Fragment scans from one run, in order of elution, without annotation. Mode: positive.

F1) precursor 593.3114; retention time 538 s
(313.147, 22%),(402.807, 19%),(419.225, 18%),(431.184, 22%),(432.201, 21%),
(460.223, 51%),(461.234, 20%),(492.261, 30%),(494.559, 25%),(505.227, 39%),
(518.212, 18%),(519.245, 19%),(533.251, 100%),(534.256, 31%),(551.277, 20%),
(561.243, 23%),(562.880, 36%),(565.325, 19%)

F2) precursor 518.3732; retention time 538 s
(168.110, 35%),(178.083, 33%),(242.930, 33%),(378.215, 35%),(378.277, 42%),
(388.778, 45%),(447.748, 34%),(463.736, 40%),(469.057, 36%),(482.284, 37%),
(487.266, 34%),(500.131, 33%),(507.372, 85%),(515.363, 83%),(515.394, 100%),
(516.330, 52%),(516.396, 78%),(516.826, 32%)

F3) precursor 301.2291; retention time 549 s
(95.082, 15%),(100.044, 21%),(107.079, 16%),(126.136, 18%),(131.109, 19%),
(152.154, 14%),(154.122, 16%),(240.236, 26%),(245.240, 19%),(257.246, 47%),
(258.251, 100%),(258.278, 48%),(259.256, 24%),(265.186, 16%),(275.157, 16%),
(275.255, 17%),(276.263, 23%),(298.306, 15%)

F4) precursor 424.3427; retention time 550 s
(158.964, 79%),(189.091, 49%),(208.942, 47%),(218.918, 54%),(220.934, 54%),
(288.920, 96%),(295.225, 52%),(313.204, 100%),(331.215, 65%),(353.187, 76%),
(357.200, 59%),(360.211, 49%),(376.141, 50%),(389.988, 55%),(390.307, 49%),
(399.176, 54%),(400.195, 54%),(407.290, 52%)

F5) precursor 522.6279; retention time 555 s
(142.022, 32%),(173.969, 39%),(218.940, 32%),(247.123, 32%),(270.315, 53%),
(271.318, 41%),(273.070, 37%),(286.304, 37%),(317.146, 38%),(339.654, 31%),
(381.170, 38%),(388.840, 40%),(388.869, 39%),(442.172, 42%),(485.365, 35%),
(498.947, 39%),(520.579, 100%),(521.033, 31%)

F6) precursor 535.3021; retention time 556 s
(227.955, 40%),(347.170, 33%),(396.674, 41%),(397.840, 45%),(433.194, 50%),
(434.244, 72%),(435.249, 100%),(447.217, 64%),(449.226, 33%),(461.246, 61%),
(478.229, 44%),(501.306, 32%),(507.273, 97%),(508.282, 35%),(509.282, 35%),
(520.269, 37%),(521.823, 39%),(532.305, 31%)

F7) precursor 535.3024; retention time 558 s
(75.990, 20%),(119.083, 22%),(174.056, 21%),(284.321, 22%),(405.207, 21%),
(434.231, 29%),(435.253, 52%),(447.213, 25%),(471.794, 22%),(496.295, 32%),
(497.291, 22%),(506.226, 45%),(507.274, 100%),(508.278, 31%),(528.276, 20%),
(532.352, 32%),(533.254, 34%),(533.386, 29%)

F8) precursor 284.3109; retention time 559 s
(106.954, 15%),(111.113, 14%),(139.116, 20%),(155.105, 15%),(158.129, 15%),
(162.200, 16%),(163.111, 19%),(167.147, 23%),(171.133, 16%),(177.164, 16%),
(191.111, 16%),(198.105, 15%),(201.161, 27%),(204.179, 15%),(241.218, 18%),
(267.154, 18%),(268.301, 23%),(282.279, 100%)

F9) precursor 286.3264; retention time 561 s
(111.116, 5%),(122.026, 5%),(129.143, 5%),(153.170, 6%),(170.984, 6%),
(204.176, 5%),(220.931, 4%),(230.804, 5%),(247.102, 5%),(253.897, 6%),
(268.314, 6%),(284.295, 100%)

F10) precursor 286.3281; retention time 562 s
(103.070, 8%),(122.059, 10%),(125.130, 7%),(133.862, 8%),(141.056, 7%),
(159.159, 7%),(202.985, 9%),(205.200, 8%),(220.933, 17%),(226.955, 9%),
(239.236, 7%),(244.225, 8%),(253.050, 8%),(264.958, 8%),(268.301, 16%),
(270.288, 7%),(282.285, 8%),(284.294, 100%)

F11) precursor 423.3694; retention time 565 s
(149.131, 67%),(173.128, 56%),(220.934, 65%),(288.919, 100%),(297.225, 70%),
(319.243, 73%),(385.232, 57%),(389.674, 60%),(397.274, 59%)

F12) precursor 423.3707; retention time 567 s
(145.096, 28%),(159.122, 37%),(193.152, 31%),(249.114, 34%),(288.099, 34%),
(288.918, 36%),(294.291, 32%),(329.190, 27%),(352.681, 30%),(353.269, 28%),
(358.118, 27%),(370.246, 100%),(398.322, 27%),(402.344, 28%),(403.350, 27%),
(407.370, 30%),(421.151, 28%),(421.322, 28%)

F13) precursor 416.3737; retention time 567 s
(105.071, 74%),(116.049, 84%),(221.991, 100%),(299.238, 66%),(301.197, 69%),
(374.074, 69%),(376.735, 62%),(384.341, 84%),(399.395, 76%)

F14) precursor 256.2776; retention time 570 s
(129.976, 87%),(175.147, 100%),(228.881, 79%),(233.013, 83%)

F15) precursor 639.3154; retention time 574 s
(158.963, 87%),(226.951, 60%),(362.928, 68%),(430.913, 83%),(449.228, 50%),
(465.215, 48%),(504.249, 76%),(508.275, 58%),(535.271, 59%),(537.301, 62%),
(552.272, 100%),(553.272, 60%),(561.250, 52%),(579.264, 49%),(580.262, 64%),
(621.272, 59%),(636.387, 60%),(637.297, 53%)

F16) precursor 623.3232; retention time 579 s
(227.202, 24%),(263.120, 29%),(340.363, 23%),(459.217, 32%),(474.201, 29%),
(477.227, 29%),(504.238, 28%),(535.277, 25%),(545.253, 100%),(546.261, 43%),
(563.257, 30%),(573.246, 61%),(574.248, 23%),(575.262, 30%),(603.274, 25%),
(605.279, 61%),(606.277, 57%),(607.286, 32%)

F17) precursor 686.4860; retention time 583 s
(140.150, 46%),(226.950, 64%),(263.120, 39%),(321.151, 39%),(377.237, 38%),
(379.975, 52%),(384.801, 38%),(390.267, 39%),(430.914, 38%),(566.882, 72%),
(644.860, 36%),(645.401, 39%),(660.624, 39%),(675.987, 37%),(683.420, 44%),
(683.971, 72%),(684.463, 100%),(684.966, 68%)

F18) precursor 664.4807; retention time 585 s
(216.932, 36%),(226.948, 87%),(358.775, 39%),(392.773, 34%),(394.321, 36%),
(430.908, 38%),(495.259, 45%),(496.269, 44%),(517.502, 40%),(551.335, 55%),
(566.358, 33%),(566.879, 34%),(595.659, 33%),(607.388, 56%),(639.294, 40%),
(643.533, 34%),(661.449, 100%),(662.450, 33%)

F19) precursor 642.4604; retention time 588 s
(106.061, 60%),(147.074, 50%),(226.949, 94%),(263.138, 58%),(306.899, 59%),
(310.919, 62%),(311.249, 51%),(331.169, 63%),(336.266, 49%),(341.359, 49%),
(384.286, 49%),(497.891, 72%),(509.361, 54%),(595.814, 50%),(607.354, 54%),
(629.303, 54%),(640.453, 94%),(640.941, 100%)

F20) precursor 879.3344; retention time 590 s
(172.113, 14%),(286.013, 7%),(286.038, 13%),(289.008, 7%),(306.899, 13%),
(320.858, 6%),(336.843, 8%),(471.105, 100%),(472.107, 37%),(473.101, 67%),
(474.104, 10%),(475.105, 12%),(477.314, 7%),(522.666, 7%),(523.591, 9%),
(674.751, 7%),(875.527, 7%),(877.584, 8%)

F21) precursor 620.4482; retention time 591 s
(232.127, 24%),(263.125, 35%),(314.741, 22%),(363.759, 24%),(430.915, 17%),
(441.335, 18%),(481.173, 17%),(522.235, 30%),(568.237, 17%),(573.883, 18%),
(577.294, 20%),(591.380, 23%),(596.361, 16%),(609.909, 16%),(610.427, 20%),
(617.929, 41%),(618.434, 100%),(618.913, 31%)

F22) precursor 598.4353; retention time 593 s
(133.083, 47%),(190.123, 54%),(199.128, 54%),(254.883, 47%),(263.128, 81%),
(285.103, 54%),(292.963, 54%),(341.369, 100%),(465.503, 66%),(472.776, 49%),
(474.352, 66%),(578.273, 61%),(588.417, 59%),(595.514, 51%),(595.904, 86%),
(596.293, 61%),(596.424, 76%),(596.917, 54%)

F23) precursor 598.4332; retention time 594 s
(158.964, 90%),(167.180, 38%),(226.953, 66%),(229.153, 33%),(243.153, 61%),
(276.151, 34%),(386.216, 33%),(430.916, 53%),(479.229, 34%),(480.781, 45%),
(532.985, 42%),(570.737, 35%),(587.411, 78%),(595.388, 49%),(595.499, 37%),
(595.919, 100%),(596.422, 67%),(596.921, 77%)

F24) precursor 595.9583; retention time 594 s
(158.956, 42%),(226.950, 100%),(235.130, 36%),(255.125, 34%),(271.190, 36%),
(314.286, 70%),(362.918, 32%),(380.022, 39%),(456.838, 26%),(495.564, 34%),
(587.911, 47%),(592.646, 41%),(593.393, 50%)

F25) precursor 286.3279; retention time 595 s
(92.979, 34%),(103.073, 38%),(149.074, 33%),(207.141, 31%),(215.886, 32%),
(229.222, 27%),(233.156, 29%),(234.895, 30%),(243.144, 43%),(261.085, 36%),
(263.888, 40%),(268.267, 34%),(268.293, 56%),(284.296, 79%),(284.330, 100%)

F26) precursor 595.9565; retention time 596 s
(188.101, 94%),(224.143, 58%),(226.979, 77%),(238.908, 57%),(264.269, 68%),
(317.243, 58%),(341.355, 58%),(419.233, 100%),(421.244, 69%),(456.831, 63%),
(458.803, 75%),(461.271, 58%),(494.559, 57%),(495.555, 54%),(496.559, 60%),
(587.288, 54%),(592.383, 54%),(594.356, 72%)

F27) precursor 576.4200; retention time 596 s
(158.966, 89%),(210.114, 58%),(235.133, 53%),(329.212, 39%),(341.266, 39%),
(341.351, 41%),(349.816, 51%),(409.284, 49%),(419.722, 41%),(439.231, 47%),
(461.241, 42%),(466.285, 41%),(491.317, 39%),(565.898, 51%),(573.350, 57%),
(573.907, 56%),(574.395, 100%),(574.891, 45%)

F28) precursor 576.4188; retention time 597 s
(210.125, 17%),(226.953, 55%),(232.131, 16%),(374.895, 17%),(386.216, 18%),
(402.922, 22%),(440.270, 21%),(444.857, 23%),(521.411, 16%),(523.881, 17%),
(526.349, 16%),(565.387, 27%),(565.888, 17%),(566.934, 16%),(573.409, 39%),
(573.901, 100%),(574.405, 34%),(574.618, 19%)

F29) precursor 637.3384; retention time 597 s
(226.950, 37%),(359.173, 15%),(362.927, 15%),(422.236, 23%),(430.919, 35%),
(460.215, 23%),(475.219, 16%),(485.199, 17%),(515.254, 15%),(520.702, 15%),
(545.253, 23%),(559.270, 100%),(560.268, 31%),(561.270, 18%),(574.247, 20%),
(588.267, 21%),(619.289, 56%),(620.293, 21%)

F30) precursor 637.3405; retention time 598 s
(158.963, 12%),(226.952, 34%),(362.931, 18%),(430.914, 41%),(459.211, 12%),
(485.228, 13%),(486.199, 10%),(503.240, 13%),(504.240, 9%),(545.257, 11%),
(549.282, 24%),(559.268, 100%),(560.272, 45%),(561.275, 18%),(587.261, 44%),
(619.289, 90%),(620.296, 38%),(621.304, 18%)

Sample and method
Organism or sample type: Cyanobacteria
Mass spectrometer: maXis
Preparation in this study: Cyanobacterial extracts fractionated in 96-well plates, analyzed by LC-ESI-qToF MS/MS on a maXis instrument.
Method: LC-ESI-qToF MS/MS, maXis
Project: Cyanobacteria
MassIVE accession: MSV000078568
